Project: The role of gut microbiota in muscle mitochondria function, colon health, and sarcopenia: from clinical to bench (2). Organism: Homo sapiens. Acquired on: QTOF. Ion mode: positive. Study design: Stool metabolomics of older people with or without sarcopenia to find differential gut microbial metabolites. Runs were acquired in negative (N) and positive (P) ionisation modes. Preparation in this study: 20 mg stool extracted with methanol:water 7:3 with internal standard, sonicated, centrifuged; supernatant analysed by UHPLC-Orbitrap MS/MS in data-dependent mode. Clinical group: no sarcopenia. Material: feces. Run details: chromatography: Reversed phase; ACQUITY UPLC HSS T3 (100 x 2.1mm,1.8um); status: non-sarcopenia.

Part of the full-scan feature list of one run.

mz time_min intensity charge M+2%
355.171 4.56 3.2e2 - -
237.110 4.56 2.9e2 - -
639.300 4.57 5.0e2 - -
277.141 4.57 4.4e2 - -
281.136 4.57 4.3e2 - -
373.173 4.57 4.3e2 - -
293.136 4.57 4.2e2 - -
94.041 4.57 3.8e2 - -
98.962 4.57 3.3e2 - -
207.138 4.57 3.0e2 - -
325.162 4.58 6.1e2 - -
374.290 4.58 4.1e2 - -
127.075 4.59 3.3e2 - -
339.177 4.59 3.1e2 - -
216.033 4.60 1.1e3 - -
235.027 4.60 7.1e2 - -
257.009 4.60 7.0e2 - -
607.311 4.60 6.9e2 - -
194.081 4.60 6.8e2 - -
175.006 4.60 6.3e2 - -
224.091 4.60 4.7e2 - -
332.995 4.60 3.5e2 - -
706.451 4.61 1.1e3 1 -
659.303 4.61 1.1e3 - -
637.321 4.61 8.5e2 - -
301.155 4.61 6.6e2 - -
357.117 4.61 6.0e2 - -
166.087 4.61 4.9e2 - -
151.096 4.62 8.1e2 - -
224.185 4.62 6.2e2 - -
245.116 4.62 4.9e2 - -
303.170 4.62 4.3e2 - -
269.136 4.63 7.7e2 - -
211.133 4.63 6.5e2 - -
133.086 4.63 5.4e2 - -
322.180 4.63 4.5e2 - -
309.167 4.63 3.4e2 - -
337.162 4.64 4.5e2 - -
307.151 4.64 3.8e2 - -
390.285 4.64 3.1e2 - -
367.209 4.64 9.5e2 - -
388.175 4.64 8.0e2 - -
312.217 4.64 7.7e2 - -
251.125 4.64 5.3e2 - -
323.184 4.64 3.9e2 - -
199.133 4.64 3.4e2 - -
277.141 4.64 3.0e2 - -
255.158 4.65 4.8e2 - -
227.126 4.65 4.6e2 - -
95.086 4.65 3.5e2 - -
291.195 4.66 3.7e2 - -
303.134 4.67 5.4e2 - -
269.175 4.67 4.1e2 - -
357.142 4.67 3.7e2 - -
332.206 4.67 3.7e2 - -
251.164 4.68 7.5e2 - -
144.081 4.68 5.8e2 - -
435.284 4.68 4.8e2 - -
267.158 4.68 4.3e2 - -
335.159 4.68 4.2e2 - -
363.177 4.68 3.6e2 - -
155.047 4.69 8.1e2 - -
127.015 4.69 6.8e2 - -
249.147 4.69 2.8e2 - -
338.968 4.70 2.7e2 - -
352.154 4.71 5.9e2 - -
267.120 4.72 4.8e2 - -
629.265 4.73 9.2e2 1 -
336.253 4.74 1.1e3 - -
194.081 4.74 4.0e2 - -
357.117 4.75 4.5e2 - -
343.164 4.77 3.5e2 - -
223.133 4.78 3.2e2 - -
336.123 4.79 1.1e3 - -
281.174 4.79 3.1e2 - -
255.065 4.80 5.8e2 - -
422.290 4.81 5.5e2 - -
444.295 4.81 5.0e2 - -
352.247 4.83 5.5e2 - -
239.164 4.83 4.2e2 - -
211.133 4.84 1.2e3 - -
420.274 4.84 5.3e2 - -
332.207 4.84 2.8e2 - -
430.331 4.84 3.7e2 - -
98.962 4.84 2.8e2 - -
95.049 4.85 4.2e2 - -
249.147 4.86 4.1e2 - -
255.159 4.87 3.6e2 - -
251.125 4.87 3.5e2 - -
463.286 4.87 3.0e2 - -
277.141 4.87 3.0e2 - -
337.162 4.88 3.0e2 - -
239.126 4.88 2.9e2 - -
223.133 4.88 2.5e2 - -
104.993 4.88 4.7e2 - -
309.167 4.88 2.9e2 - -
209.154 4.89 3.0e2 - -
345.096 4.90 7.7e2 - -
291.196 4.90 4.0e2 - -
327.215 4.90 3.6e2 - -
